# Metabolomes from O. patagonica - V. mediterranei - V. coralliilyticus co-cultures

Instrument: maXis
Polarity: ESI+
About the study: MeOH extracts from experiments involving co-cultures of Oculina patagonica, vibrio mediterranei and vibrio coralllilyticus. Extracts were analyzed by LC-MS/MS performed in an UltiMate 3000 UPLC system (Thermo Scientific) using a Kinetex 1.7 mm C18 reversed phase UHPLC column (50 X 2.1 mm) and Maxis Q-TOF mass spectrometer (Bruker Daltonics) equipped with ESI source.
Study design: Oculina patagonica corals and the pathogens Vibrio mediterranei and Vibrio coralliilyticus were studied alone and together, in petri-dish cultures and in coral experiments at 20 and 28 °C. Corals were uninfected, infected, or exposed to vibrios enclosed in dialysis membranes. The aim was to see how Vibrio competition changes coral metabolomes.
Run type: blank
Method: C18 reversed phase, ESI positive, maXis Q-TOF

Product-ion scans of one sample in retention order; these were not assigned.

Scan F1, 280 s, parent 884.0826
263.0547[100]|264.0577[28]|265.0485[20]|408.9992[8]|643.9962[7]|673.0150[7]|717.9211[7]|250.9455[7]|776.8696[7]|278.9791[7]

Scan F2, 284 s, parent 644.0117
644.0127[100]|602.0142[66]|165.9411[16]|518.0114[15]|599.9648[15]|639.9736[15]|459.9295[14]|603.0350[14]|418.8801[14]|437.9871[13]

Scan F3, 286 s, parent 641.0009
602.0139[100]|428.0248[25]|456.7315[23]|343.0660[23]|584.9374[20]|323.1227[19]|583.0320[19]|603.0077[18]|453.9880[17]|333.1772[16]

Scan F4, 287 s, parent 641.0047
602.0263[100]|197.1316[25]|255.0243[25]|363.2075[25]|404.9715[23]|224.9884[21]|455.9953[21]|622.1215[21]|603.0248[21]|309.9951[20]

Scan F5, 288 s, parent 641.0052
602.0131[100]|188.0041[48]|480.7456[47]|313.2018[45]|602.0800[40]|310.7771[35]|581.0683[31]|435.0067[30]|584.9941[30]|508.9047[27]

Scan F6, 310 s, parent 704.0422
644.0116[100]|602.0129[21]|621.0576[18]|162.9164[17]|569.0652[17]|173.0902[16]|332.0017[16]|254.9084[15]|402.0580[14]|282.8839[14]

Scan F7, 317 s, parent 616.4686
572.9898[100]|402.7977[99]|517.1214[94]|393.0492[91]|426.2291[85]|154.9293[80]|381.0651[79]|455.9539[77]|393.9753[70]|602.0077[69]

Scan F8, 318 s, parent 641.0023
602.0198[100]|456.7896[63]|454.0737[57]|209.1168[57]|603.0328[44]|449.5076[42]|591.9061[41]|622.0311[41]|248.9606[38]|490.9388[37]

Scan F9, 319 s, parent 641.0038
602.0217[100]|538.0292[32]|352.8485[24]|518.0329[23]|391.0279[23]|378.8863[23]|602.9970[23]|499.9710[21]|521.9993[21]|520.0110[21]

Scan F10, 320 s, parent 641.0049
602.0209[100]|371.2364[51]|344.7974[39]|268.9905[36]|294.9336[36]|375.1639[35]|442.9274[34]|579.0141[30]|455.9860[29]|479.1655[29]

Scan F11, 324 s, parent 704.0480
644.0145[100]|670.2244[23]|264.9873[16]|558.1438[16]|474.0293[15]|646.0141[14]|452.7447[13]|209.1095[13]|645.0213[13]|495.9287[12]

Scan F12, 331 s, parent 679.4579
679.4659[100]|198.8971[17]|455.0011[16]|444.7190[13]|225.0413[13]|591.0200[13]|411.0205[12]|574.6639[11]|599.1439[11]|637.0150[11]

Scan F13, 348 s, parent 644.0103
644.0169[100]|602.0275[30]|530.9280[19]|393.9734[18]|346.9202[17]|331.0096[16]|566.4047[16]|455.9983[15]|208.9406[15]|447.0880[15]

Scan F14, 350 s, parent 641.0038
602.0120[100]|602.0443[94]|613.5812[64]|632.1888[61]|583.0165[56]|641.0052[48]|631.0024[43]|562.0720[43]|580.1487[40]|562.9976[38]

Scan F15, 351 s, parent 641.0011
602.0289[100]|540.0161[64]|372.9030[56]|259.9640[54]|361.1797[54]|603.0216[53]|503.1556[48]|365.8683[45]|539.0405[43]|349.0146[42]

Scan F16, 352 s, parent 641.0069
459.8565[100]|603.0202[99]|282.8872[96]|430.7733[87]|499.8083[87]|467.0259[85]|493.0885[85]|601.1089[68]|450.7322[67]|146.1306[66]

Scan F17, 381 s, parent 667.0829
622.0240[100]|623.0308[20]|540.0112[11]|477.9997[5]|438.4106[4]|413.9848[4]|621.9250[4]|269.9446[4]|455.9963[4]|558.0158[3]

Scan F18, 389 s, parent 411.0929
411.0883[100]|313.1995[19]|228.0460[16]|226.0408[15]|299.0565[15]|393.9763[13]|227.0377[12]|208.0358[11]|283.0279[11]|228.9783[10]

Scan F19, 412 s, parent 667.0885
622.0280[100]|623.0225[11]|477.9875[11]|478.9766[5]|483.7598[4]|189.1137[4]|162.9217[4]|111.0078[4]|609.0703[4]|540.0220[4]

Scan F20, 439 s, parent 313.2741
225.0416[100]|265.0182[84]|283.0321[76]|299.0627[72]|266.9985[61]|207.0297[56]|248.9865[42]|281.0528[34]|266.0180[32]|282.0517[32]

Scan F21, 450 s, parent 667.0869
622.0284[100]|540.0025[32]|623.0483[17]|539.9294[15]|125.1367[13]|624.0629[11]|254.8183[10]|565.3539[10]|379.3636[10]|153.0013[9]

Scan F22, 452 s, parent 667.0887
622.0253[100]|623.0245[23]|540.0105[13]|229.9254[11]|608.9998[9]|185.9796[9]|223.1308[8]|149.0954[8]|240.0315[7]|380.2767[7]

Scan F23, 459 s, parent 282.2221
282.2254[100]|134.0986[82]|211.1362[25]|135.1040[22]|196.1158[11]|144.0840[9]|170.0944[9]|179.1408[9]|148.1154[9]|195.1756[8]

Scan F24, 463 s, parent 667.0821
622.0281[100]|623.0323[37]|378.9209[12]|477.9986[11]|311.1519[11]|624.0652[10]|575.4997[9]|152.9712[9]|541.2921[9]|351.9363[9]

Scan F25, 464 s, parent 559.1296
559.1281[100]|301.0531[8]|357.0683[8]|285.0080[8]|287.0051[7]|282.0617[6]|225.0686[5]|301.2076[5]|356.0671[5]|147.0768[4]

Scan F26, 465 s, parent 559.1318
559.1315[100]|223.0647[8]|301.0576[7]|286.0122[6]|268.9939[6]|227.0402[5]|357.0652[5]|225.0435[4]|356.0667[4]|284.0497[4]

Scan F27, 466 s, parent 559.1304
559.1335[100]|223.0696[10]|301.0609[8]|285.0147[8]|225.0471[7]|227.0426[6]|300.0612[5]|268.9996[5]|228.0315[4]|357.0670[4]

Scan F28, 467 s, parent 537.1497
267.0025[100]|355.0721[89]|285.0099[88]|223.0626[77]|299.0617[64]|356.0770[54]|281.0545[46]|225.0437[43]|300.0586[34]|359.0393[29]

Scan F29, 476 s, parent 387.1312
167.0560[100]|281.0504[95]|299.0613[62]|300.0582[51]|283.0305[47]|147.0664[38]|282.0503[38]|265.0297[30]|149.0440[28]|148.0697[18]

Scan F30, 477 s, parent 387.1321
149.0458[100]|299.0636[68]|281.0509[38]|167.0532[23]|283.0277[14]|300.0624[11]|147.0630[10]|186.9776[10]|192.9817[9]|142.1221[9]

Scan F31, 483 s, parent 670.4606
670.4650[100]|622.0358[64]|241.0512[32]|342.7731[25]|668.9258[23]|205.1634[23]|557.2771[23]|395.2624[22]|623.0399[21]|511.3167[20]

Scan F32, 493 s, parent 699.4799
699.4751[100]|117.0925[16]|345.7647[10]|663.0355[10]|600.4355[9]|354.1933[9]|476.2912[9]|492.0178[8]|605.0797[8]|462.7175[7]

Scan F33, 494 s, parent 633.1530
633.1534[100]|357.0655[22]|356.0743[16]|223.0630[12]|281.0459[10]|225.0618[9]|300.0574[8]|449.1144[7]|439.9594[7]|358.0726[6]

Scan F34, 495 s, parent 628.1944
355.0677[100]|223.0640[58]|299.0609[45]|285.0085[33]|356.0695[30]|281.0501[28]|359.0309[24]|225.0413[24]|266.9984[21]|357.0656[20]

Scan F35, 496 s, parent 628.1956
355.0696[100]|299.0629[50]|223.0634[40]|285.0103[33]|225.0436[32]|356.0711[32]|281.0518[25]|359.0288[24]|267.0000[22]|357.0668[19]

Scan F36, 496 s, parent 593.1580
285.0114[100]|355.0691[96]|267.0037[73]|239.0919[71]|299.0595[61]|221.0831[43]|356.0689[38]|281.0513[31]|400.9831[31]|149.0490[24]

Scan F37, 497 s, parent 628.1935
355.0721[100]|223.0650[68]|299.0642[60]|225.0446[44]|285.0108[42]|267.0013[41]|359.0295[31]|356.0717[30]|281.0533[30]|207.0330[22]

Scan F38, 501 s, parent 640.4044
640.4106[100]|284.8166[18]|139.0528[14]|153.0617[14]|171.0187[12]|295.0908[11]|637.4617[11]|242.8385[10]|219.0864[10]|516.4716[10]

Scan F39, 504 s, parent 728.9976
728.9972[100]|222.1344[40]|727.0458[38]|443.2416[29]|359.1540[25]|429.2699[25]|726.2722[24]|365.0781[23]|184.8846[22]|438.7238[22]

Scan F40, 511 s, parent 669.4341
622.0311[100]|331.9076[12]|302.8388[11]|184.9163[10]|501.0772[10]|649.4108[9]|284.8084[9]|626.0715[9]|306.2157[8]|353.1585[8]

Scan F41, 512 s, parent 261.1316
261.1300[100]|177.0724[15]|190.0786[13]

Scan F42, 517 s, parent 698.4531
698.4491[100]|190.9022[34]|176.0627[32]|544.1581[28]|280.9925[24]|362.2201[24]|359.0320[23]|320.8915[22]|695.9749[22]|184.8912[19]

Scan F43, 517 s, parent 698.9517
698.9468[100]|190.8996[28]|669.9130[22]|271.1242[19]|678.4383[17]|531.3809[15]|340.0404[15]|299.0515[15]|603.5331[15]|634.3045[15]

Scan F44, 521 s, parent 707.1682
707.1683[100]|357.0636[7]|356.0709[5]|355.0692[4]|299.0671[3]|358.0698[3]|287.0015[3]|301.0613[3]|359.0274[2]|430.0764[2]

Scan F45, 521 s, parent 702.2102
355.0698[100]|359.0287[39]|223.0631[34]|299.0618[32]|285.0130[26]|429.0887[24]|356.0709[24]|281.0523[23]|341.0180[20]|167.0564[19]

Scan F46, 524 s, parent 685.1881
355.0658[100]|359.0411[42]|371.0967[35]|226.0377[33]|341.0227[31]|429.0938[31]|266.9940[29]|225.0390[23]|285.0266[22]|360.0189[22]

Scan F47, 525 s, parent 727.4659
727.4730[100]|203.1431[18]|167.0575[16]|337.9650[15]|725.2770[15]|546.9738[14]|578.1085[12]|284.8118[12]|460.1196[12]|239.0945[11]

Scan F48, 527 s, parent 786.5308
786.5358[100]|784.1232[27]|710.1385[15]|382.7443[14]|215.1565[14]|239.9996[14]|199.1040[14]|185.1161[13]|132.0480[12]|274.9559[12]

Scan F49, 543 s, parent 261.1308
261.1325[100]|117.0709[11]|215.0862[10]|184.1051[9]|121.1051[8]|148.0497[8]|149.0991[8]|201.8669[6]|202.8797[5]

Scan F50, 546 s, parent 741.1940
299.0611[100]|281.0493[61]|359.0258[52]|167.0556[50]|341.0176[36]|239.0950[34]|149.0455[33]|221.0836[26]|225.0437[25]|355.0699[22]

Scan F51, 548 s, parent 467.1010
467.1023[100]|364.0225[6]|326.9836[6]|429.2101[6]|210.9598[6]|319.1062[5]|283.0477[5]|465.2302[4]|324.9805[4]|154.0849[4]

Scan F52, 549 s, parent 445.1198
225.0424[100]|149.0441[81]|341.0206[78]|359.0291[77]|147.0649[70]|167.0541[68]|207.0346[61]|324.9842[39]|227.0395[37]|342.9948[37]

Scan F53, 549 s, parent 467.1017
467.1006[100]|362.0309[4]|423.1135[3]|267.0110[2]|162.9045[2]|324.1620[2]|164.9230[2]|358.0595[2]|260.9222[1]|135.8402[1]

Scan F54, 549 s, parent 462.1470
341.0169[100]|359.0273[45]|338.3382[39]|360.0269[24]|225.0424[21]|148.0667[19]|256.2616[18]|281.0450[18]|265.0137[18]|299.0726[17]

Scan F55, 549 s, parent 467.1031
467.1067[100]|270.3144[10]|266.0171[10]|464.4085[9]|387.8149[8]|244.0981[8]|283.0565[8]|306.2948[7]|415.3085[6]|150.0451[6]

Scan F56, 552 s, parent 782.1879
782.1954[100]|111.0834[45]|347.9590[40]|528.9049[39]|449.3638[38]|115.9625[37]|276.0734[37]|281.0524[35]|184.8486[34]|299.0603[32]

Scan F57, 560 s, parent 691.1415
691.1423[100]|284.0490[10]|225.0623[9]|207.0345[9]|424.3611[8]|140.0749[7]|180.8706[7]|490.7049[7]|208.9063[7]|356.1279[7]

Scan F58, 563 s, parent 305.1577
305.1583[100]|239.8896[17]|148.0851[13]|172.0253[10]|303.1193[9]

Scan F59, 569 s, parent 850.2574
355.0724[100]|299.0582[36]|356.0714[34]|359.0283[28]|357.0676[28]|429.0874[27]|371.0986[26]|281.0490[25]|223.0673[17]|285.0064[15]

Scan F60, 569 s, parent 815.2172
355.0684[100]|299.0585[53]|221.0834[37]|239.0945[33]|281.0508[33]|356.0642[26]|357.0652[25]|285.0078[23]|359.0258[22]|225.0410[20]

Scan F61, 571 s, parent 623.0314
623.0322[100]|540.0040[71]|477.9894[37]|558.0158[31]|393.9679[19]|475.9946[18]|455.9860[14]|413.9765[14]|415.9746[12]|541.0091[11]

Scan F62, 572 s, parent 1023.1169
856.2108[100]|855.2020[92]|857.2054[75]|858.2037[55]|859.2062[17]|298.1447[14]|191.9060[13]|903.6392[12]|555.6607[11]|976.1535[11]

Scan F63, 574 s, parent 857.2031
855.2001[100]|355.0711[23]|289.0009[12]|416.0273[12]|358.0662[11]|162.0587[11]|445.1310[11]|477.2294[11]|190.9018[10]|287.0132[10]

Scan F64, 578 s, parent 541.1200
541.1205[100]|301.0575[6]|299.0591[4]|282.0456[4]|283.0397[3]|417.0356[3]|241.0972[3]|283.2856[3]|326.9840[3]|345.9693[2]

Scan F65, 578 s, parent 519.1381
299.0598[100]|149.0463[48]|282.0475[44]|281.0501[39]|300.0596[33]|344.9784[31]|283.0285[27]|147.0642[27]|327.9604[26]|326.9670[20]

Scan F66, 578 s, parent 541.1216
541.1209[100]|300.0588[6]|299.0622[5]|281.0508[3]|301.0611[3]|149.0443[3]|167.0571[3]|283.0569[3]|151.0421[2]|284.0511[2]

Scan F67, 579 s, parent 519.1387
299.0609[100]|281.0514[94]|167.0563[32]|344.9766[24]|326.9606[23]|225.0448[21]|300.0621[21]|282.0531[20]|149.0467[20]|147.0649[18]

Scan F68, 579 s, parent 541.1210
541.1222[100]|301.0588[5]|300.0606[4]|299.0644[3]|302.0589[3]|283.0504[3]|282.0562[2]|147.0683[2]|417.0373[2]|150.0463[2]

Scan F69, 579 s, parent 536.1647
299.0626[100]|281.0522[89]|300.0629[43]|167.0565[36]|415.0378[29]|282.0525[27]|149.0452[26]|225.0442[20]|283.0441[20]|301.0598[19]

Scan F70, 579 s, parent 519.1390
299.0628[100]|281.0514[57]|149.0445[47]|300.0636[37]|344.9751[34]|326.9630[34]|167.0567[31]|225.0455[21]|147.0657[20]|283.0517[17]

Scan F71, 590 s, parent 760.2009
355.0698[100]|299.0593[26]|429.0957[22]|281.0498[21]|225.0395[18]|430.1035[15]|279.2357[14]|591.0120[14]|455.8120[14]|226.0492[14]

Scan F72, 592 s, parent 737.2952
569.3735[100]|570.3810[58]|458.2609[18]|345.1269[18]|571.3754[14]|457.2486[14]|425.0541[11]|267.0147[11]|152.9852[11]|231.1625[11]

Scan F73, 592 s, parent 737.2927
569.3828[100]|457.2523[39]|570.3782[37]|735.4528[31]|299.0245[17]|735.5336[16]|259.1100[14]|221.0896[13]|555.0184[13]|567.1976[13]

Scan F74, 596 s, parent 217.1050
217.1040[100]|135.9291[29]|151.9412[21]|136.9233[18]|157.0745[13]|186.0951[13]|197.0096[12]|133.9187[11]|133.9289[10]|159.9789[6]

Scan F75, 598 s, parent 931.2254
929.2277[100]|931.2251[92]|357.0719[20]|355.0698[19]|356.0727[15]|431.0838[8]|358.0786[7]|373.0883[7]|359.0636[6]|361.0331[5]

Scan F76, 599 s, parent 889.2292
355.0706[100]|299.0637[64]|359.0297[62]|239.0959[59]|429.0852[51]|341.0189[51]|281.0536[40]|225.0438[40]|221.0867[36]|149.0466[32]

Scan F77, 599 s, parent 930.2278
930.2257[100]|355.0714[44]|357.0676[36]|356.0712[34]|373.0999[20]|359.0301[20]|299.0654[18]|360.0293[18]|358.0705[17]|431.0893[16]

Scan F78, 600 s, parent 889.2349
355.0694[100]|239.0954[93]|359.0266[70]|299.0601[66]|429.0916[61]|225.0451[49]|281.0493[46]|167.0546[25]|341.0139[24]|300.0592[21]

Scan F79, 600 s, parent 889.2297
355.0682[100]|341.0175[80]|429.0941[74]|299.0565[49]|239.0929[35]|221.0858[34]|149.0435[33]|418.9988[26]|281.0545[25]|356.0744[24]

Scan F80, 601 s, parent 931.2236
931.2213[100]|929.2308[91]|357.0574[33]|355.0675[25]|356.0684[25]|300.0523[17]|373.0889[16]|361.0299[15]|371.1078[11]|221.0839[10]

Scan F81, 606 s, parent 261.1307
261.1293[100]|133.9780[17]|160.0936[16]|136.1115[14]|171.9949[14]|159.9911[13]|202.8524[13]|215.8754[12]|219.1536[11]|134.9635[11]

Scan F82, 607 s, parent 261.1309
261.1326[100]|259.1180[29]|134.9862[18]|157.9891[15]|228.8914[14]|244.1793[14]|202.0923[12]|218.1394[12]|115.9648[10]|116.9745[8]

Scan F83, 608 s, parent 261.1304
261.1330[100]|132.9708[17]|203.1317[16]|246.9087[13]|202.8669[12]|228.8888[11]|217.8865[11]|125.0048[10]|167.0727[10]|171.1173[10]

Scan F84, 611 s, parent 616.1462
357.0670[100]|358.0696[86]|301.0581[56]|356.0692[53]|359.0609[47]|421.9904[47]|616.1401[44]|287.0079[42]|269.9960[36]|239.0935[33]

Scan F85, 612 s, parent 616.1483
358.0694[100]|357.0676[84]|287.0050[55]|241.0916[54]|301.0612[53]|616.1404[45]|286.0096[44]|356.0683[43]|281.0532[39]|404.9864[38]

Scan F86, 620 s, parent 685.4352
685.4268[100]|415.0616[13]|683.5431[13]|469.1984[12]|169.0549[12]|184.8848[12]|189.0181[11]|107.9650[11]|337.0304[10]|344.9579[10]

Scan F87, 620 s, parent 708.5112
551.3261[100]|607.3861[58]|552.3320[47]|495.2631[40]|663.4542[34]|608.3939[32]|664.4576[26]|496.2705[19]|140.0671[10]|197.1134[9]

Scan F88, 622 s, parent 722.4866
685.4405[100]|551.3276[17]|607.3908[12]|608.3879[10]|495.2662[9]|496.2603[7]|439.2009[6]|686.4423[5]|552.3557[5]|663.4442[3]

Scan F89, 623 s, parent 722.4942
685.4355[100]|551.3245[17]|607.3859[17]|133.9758[12]|172.9888[10]|664.4611[10]|495.3339[10]|552.3239[10]|221.0558[9]|551.0098[8]

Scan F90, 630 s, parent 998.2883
355.0724[100]|429.0898[63]|371.1001[40]|299.0663[37]|372.1021[36]|445.1157[25]|356.0698[24]|359.0257[24]|223.0643[22]|357.0632[19]

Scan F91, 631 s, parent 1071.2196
541.1288[100]|542.1263[93]|1003.2540[79]|1005.2518[62]|1004.2506[61]|1006.2717[31]|507.0929[30]|543.1061[28]|582.1143[21]|615.0850[20]

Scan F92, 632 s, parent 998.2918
355.0706[100]|371.1042[46]|429.0903[40]|299.0626[34]|341.0164[25]|356.0765[23]|359.0324[19]|445.1232[17]|281.0534[17]|223.0635[15]

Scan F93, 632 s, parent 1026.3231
541.1212[100]|542.1253[57]|616.1418[55]|507.1010[40]|543.1207[35]|617.1294[28]|467.1054[25]|615.1367[18]|468.1046[17]|583.1155[16]

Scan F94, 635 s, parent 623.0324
540.0085[100]|623.0352[84]|475.9907[44]|477.9811[38]|393.9697[24]|248.9182[19]|455.9943[17]|558.0292[17]|351.9563[16]|160.9476[14]

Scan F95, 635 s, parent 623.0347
623.0328[100]|540.0062[77]|558.0148[46]|477.9917[21]|455.9792[15]|267.9414[15]|351.9598[15]|475.9980[15]|393.9673[14]|541.0027[14]

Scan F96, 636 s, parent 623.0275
623.0328[100]|540.0050[64]|477.9885[36]|393.9749[29]|455.9914[23]|331.9527[19]|558.0276[19]|475.9964[18]|333.9526[17]|541.0222[15]

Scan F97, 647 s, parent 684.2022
359.0255[100]|429.0852[68]|355.0697[64]|239.0947[53]|225.0414[51]|341.0192[50]|221.0821[43]|360.0258[33]|299.0618[28]|167.0520[27]

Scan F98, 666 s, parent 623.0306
540.0019[100]|393.9699[45]|415.9799[32]|254.9805[31]|174.0131[29]|352.9448[26]|436.9656[26]|477.9878[25]|312.0388[24]|511.9978[23]

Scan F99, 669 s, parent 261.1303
261.1300[100]|217.1682[19]|168.8564[15]|221.1960[12]|117.9567[11]|222.8608[11]|233.8976[10]|240.8701[7]|220.1098[5]

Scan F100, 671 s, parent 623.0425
540.0119[100]|476.0002[39]|477.9818[31]|456.0065[24]|287.9435[23]|553.8422[22]|558.0164[22]|475.9634[21]|131.0350[19]|621.3629[19]

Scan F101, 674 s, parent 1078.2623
356.0609[100]|355.0661[94]|429.0790[77]|359.0299[58]|299.0651[55]|371.0977[55]|358.0669[42]|431.0942[42]|430.0794[40]|448.1103[38]

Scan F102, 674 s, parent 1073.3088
355.0728[100]|371.1035[96]|430.0916[56]|359.0261[53]|356.0724[43]|429.0858[43]|299.0704[40]|281.0554[36]|357.0704[35]|239.1036[34]

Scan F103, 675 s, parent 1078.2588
1078.2610[100]|355.0657[55]|356.0773[36]|299.0587[25]|361.0471[20]|207.0279[20]|342.0246[20]|265.9590[18]|431.0941[18]|511.1681[18]

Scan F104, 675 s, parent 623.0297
623.0242[100]|475.9951[50]|540.0147[34]|289.9393[27]|621.4348[24]|184.9711[18]|558.0037[18]|353.9640[18]|558.0347[17]|168.0004[16]

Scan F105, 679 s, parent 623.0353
540.0080[100]|393.9700[85]|184.8898[46]|477.9909[45]|623.0320[45]|348.9807[41]|574.4207[34]|229.9244[33]|455.9927[33]|184.9724[32]

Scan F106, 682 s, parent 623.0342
623.0405[100]|540.0007[81]|558.0158[55]|477.9914[39]|393.9700[35]|395.9694[28]|541.0121[25]|158.9632[24]|331.9449[24]|349.9624[22]

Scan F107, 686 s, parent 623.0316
623.0247[100]|540.0066[93]|477.9858[62]|248.9813[35]|238.9166[34]|456.0139[32]|243.1234[31]|331.9471[31]|621.4009[31]|352.9433[29]

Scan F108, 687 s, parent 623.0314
540.0061[100]|623.0399[70]|158.9637[32]|477.9922[32]|457.9806[27]|558.0311[23]|107.9704[23]|418.2328[20]|402.1547[18]|217.0466[18]

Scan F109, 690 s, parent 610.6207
310.3095[100]|282.2758[48]|300.2942[28]|309.3225[27]|217.0792[27]|281.3098[26]|327.3326[20]|299.2988[18]|525.2957[16]|311.3097[16]

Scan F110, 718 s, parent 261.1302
261.1310[100]|179.1085[12]|204.0529[11]|259.1318[6]

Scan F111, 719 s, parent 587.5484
587.5458[100]|249.9167[25]|393.0717[23]|232.9800[21]|267.0608[21]|144.9888[19]|245.9194[16]|521.9863[16]|376.8552[14]|389.9955[14]

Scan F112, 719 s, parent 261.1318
261.1287[100]|117.9628[12]|162.0981[9]|217.1699[7]|190.9864[6]|232.8808[4]

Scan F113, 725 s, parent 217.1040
217.1060[100]|201.1263[10]|203.1358[9]|136.0896[8]|178.1166[8]|173.1137[7]|126.9681[5]|215.2392[3]

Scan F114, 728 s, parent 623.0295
623.0370[100]|540.0039[99]|477.9908[34]|393.9686[24]|413.9749[22]|558.0287[21]|291.9356[19]|455.9880[18]|540.9991[17]|469.1961[15]

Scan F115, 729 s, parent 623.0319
540.0051[100]|623.0380[99]|558.0127[35]|477.9897[33]|393.9731[18]|541.0086[13]|289.9487[12]|311.9475[12]|391.9731[11]|457.0037[11]

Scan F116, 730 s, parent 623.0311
540.0041[100]|623.0325[64]|475.9931[31]|558.0102[29]|477.9850[27]|413.9754[24]|455.9832[24]|351.9522[17]|415.9699[16]|391.9711[15]

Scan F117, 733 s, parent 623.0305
540.0052[100]|623.0321[76]|226.9561[46]|477.9966[27]|455.9855[26]|558.0228[24]|475.9961[23]|393.9680[21]|352.8924[13]|158.9655[13]

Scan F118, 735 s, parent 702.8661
226.9511[100]|158.9639[19]|362.9253[15]|430.9156[7]|294.9392[4]|227.9273[3]|297.8632[3]|291.9026[3]|159.9608[2]|250.0885[2]
